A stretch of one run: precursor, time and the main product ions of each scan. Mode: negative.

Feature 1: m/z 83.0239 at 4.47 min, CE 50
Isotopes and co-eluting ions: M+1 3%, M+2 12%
mass/charge  rel_int
83.024  1.00
68.000  0.02
65.937  0.01
61.918  0.01
56.000  0.01
54.016  0.01
53.041  0.01
51.979  0.01

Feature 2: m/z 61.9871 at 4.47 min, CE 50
mass/charge  rel_int
62.013  0.01
61.987  1.00
61.962  0.01

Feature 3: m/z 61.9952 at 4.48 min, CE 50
mass/charge  rel_int
62.013  0.01
61.987  1.00
61.962  0.01

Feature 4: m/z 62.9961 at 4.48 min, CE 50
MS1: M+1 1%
mass/charge  rel_int
62.996  1.00
62.970  0.01

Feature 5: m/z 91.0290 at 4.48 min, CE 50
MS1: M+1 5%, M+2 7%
mass/charge  rel_int
91.029  1.00
79.937  0.02
74.990  0.39
74.099  0.01
73.083  0.02
64.018  0.07
64.005  0.03
59.966  0.04
50.002  0.42

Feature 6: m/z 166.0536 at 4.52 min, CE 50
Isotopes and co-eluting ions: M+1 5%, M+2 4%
mass/charge  rel_int
166.054  0.37
80.964  0.06
79.956  1.00

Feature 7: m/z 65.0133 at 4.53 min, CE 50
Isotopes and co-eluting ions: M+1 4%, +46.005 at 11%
mass/charge  rel_int
65.013  1.00
64.006  0.05

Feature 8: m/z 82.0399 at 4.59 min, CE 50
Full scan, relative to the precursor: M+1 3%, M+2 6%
mass/charge  rel_int
82.040  1.00
69.041  0.02
66.009  0.14
65.997  0.06
64.018  0.05

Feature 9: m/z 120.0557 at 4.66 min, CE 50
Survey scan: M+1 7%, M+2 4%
mass/charge  rel_int
120.056  1.00
105.032  0.03
90.008  0.02
79.029  0.08
65.013  0.03
59.086  0.02
59.063  0.02

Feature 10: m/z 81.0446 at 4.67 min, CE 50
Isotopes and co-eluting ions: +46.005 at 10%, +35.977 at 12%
mass/charge  rel_int
81.045  1.00
65.013  0.24
64.018  0.03
60.927  0.03

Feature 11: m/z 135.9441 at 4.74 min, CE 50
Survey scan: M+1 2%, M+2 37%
mass/charge  rel_int
135.944  0.13
109.941  1.00

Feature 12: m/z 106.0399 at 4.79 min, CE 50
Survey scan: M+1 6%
mass/charge  rel_int
106.040  1.00
79.029  0.01
65.013  0.18
64.018  0.15

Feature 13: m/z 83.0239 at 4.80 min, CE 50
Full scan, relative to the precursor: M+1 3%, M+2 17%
mass/charge  rel_int
83.024  1.00
68.000  0.02
66.958  0.01
65.013  0.01

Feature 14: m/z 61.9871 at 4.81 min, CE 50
mass/charge  rel_int
61.995  0.16
61.987  1.00
61.961  0.01

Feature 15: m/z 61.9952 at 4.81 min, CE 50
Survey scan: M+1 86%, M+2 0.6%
mass/charge  rel_int
61.995  0.15
61.987  1.00
61.961  0.01

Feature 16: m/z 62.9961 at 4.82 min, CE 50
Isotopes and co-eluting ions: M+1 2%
mass/charge  rel_int
62.996  1.00
60.992  0.01
59.005  0.01

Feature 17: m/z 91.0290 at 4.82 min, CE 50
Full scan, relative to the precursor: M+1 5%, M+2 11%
mass/charge  rel_int
91.029  1.00
81.904  0.01
75.961  0.01
74.990  0.32
65.013  0.02
64.018  0.06
64.006  0.02
59.966  0.04
58.057  0.01
50.002  0.44

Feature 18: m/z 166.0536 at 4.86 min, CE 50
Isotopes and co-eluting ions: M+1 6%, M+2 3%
mass/charge  rel_int
166.054  0.38
80.964  0.06
79.956  1.00

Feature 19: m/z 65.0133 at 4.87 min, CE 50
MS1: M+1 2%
mass/charge  rel_int
65.013  1.00
64.005  0.05

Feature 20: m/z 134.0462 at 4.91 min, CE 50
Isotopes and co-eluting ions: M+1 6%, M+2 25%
mass/charge  rel_int
134.046  1.00
132.112  0.01
129.975  0.01
107.035  0.51
92.024  0.15
89.000  0.01
65.013  0.07

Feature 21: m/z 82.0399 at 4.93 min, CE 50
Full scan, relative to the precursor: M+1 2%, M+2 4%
mass/charge  rel_int
82.040  1.00
66.009  0.17
65.997  0.08

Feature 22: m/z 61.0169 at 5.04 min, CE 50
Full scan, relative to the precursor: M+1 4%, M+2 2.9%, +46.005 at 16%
mass/charge  rel_int
60.992  1.00
60.967  0.01

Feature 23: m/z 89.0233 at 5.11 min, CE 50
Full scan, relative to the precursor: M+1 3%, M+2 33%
mass/charge  rel_int
89.023  1.00
87.008  0.04
77.891  0.01
71.013  0.04
62.002  0.01

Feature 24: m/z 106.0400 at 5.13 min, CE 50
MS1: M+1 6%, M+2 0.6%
mass/charge  rel_int
106.040  1.00
79.029  0.01
65.013  0.19
64.018  0.16

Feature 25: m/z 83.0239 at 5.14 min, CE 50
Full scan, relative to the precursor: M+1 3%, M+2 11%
mass/charge  rel_int
83.024  1.00
68.000  0.02
65.997  0.01
65.017  0.01
65.013  0.01
56.000  0.01

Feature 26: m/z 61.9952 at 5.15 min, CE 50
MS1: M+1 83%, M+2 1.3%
mass/charge  rel_int
61.995  0.16
61.987  1.00

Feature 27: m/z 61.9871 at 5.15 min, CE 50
mass/charge  rel_int
61.995  0.17
61.987  1.00

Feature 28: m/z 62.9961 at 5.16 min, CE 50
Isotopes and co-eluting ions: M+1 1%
mass/charge  rel_int
62.996  1.00
58.993  0.01
55.904  0.01

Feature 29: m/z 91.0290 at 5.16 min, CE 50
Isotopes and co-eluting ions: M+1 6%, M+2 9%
mass/charge  rel_int
91.029  1.00
74.990  0.28
65.013  0.03
64.018  0.05
64.006  0.02
59.966  0.04
50.028  0.01
50.002  0.45

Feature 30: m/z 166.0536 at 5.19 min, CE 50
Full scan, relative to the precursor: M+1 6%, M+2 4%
mass/charge  rel_int
166.054  0.36
80.964  0.06
79.956  1.00

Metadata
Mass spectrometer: Q Exactive
Study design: Stable-isotope probing of natural North Pacific marine microbial communities to track degradation of homarine. Seawater was spiked with 2H3-homarine or left unamended and particulate metabolites were sampled at 2, 24 and 48 hours at two stations.
Sample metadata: method: data-dependent acquisition, negative mode, collision energy 50; run type: pooled QC; material: Marine particulate matter; chromatography: HILIC; SeQuant ZIC- pHILIC (150 x 2.1mm,5um)
Title: Homarine catabolism: Isotope-tracing metabolomics experiments for cruise TN397
Accession: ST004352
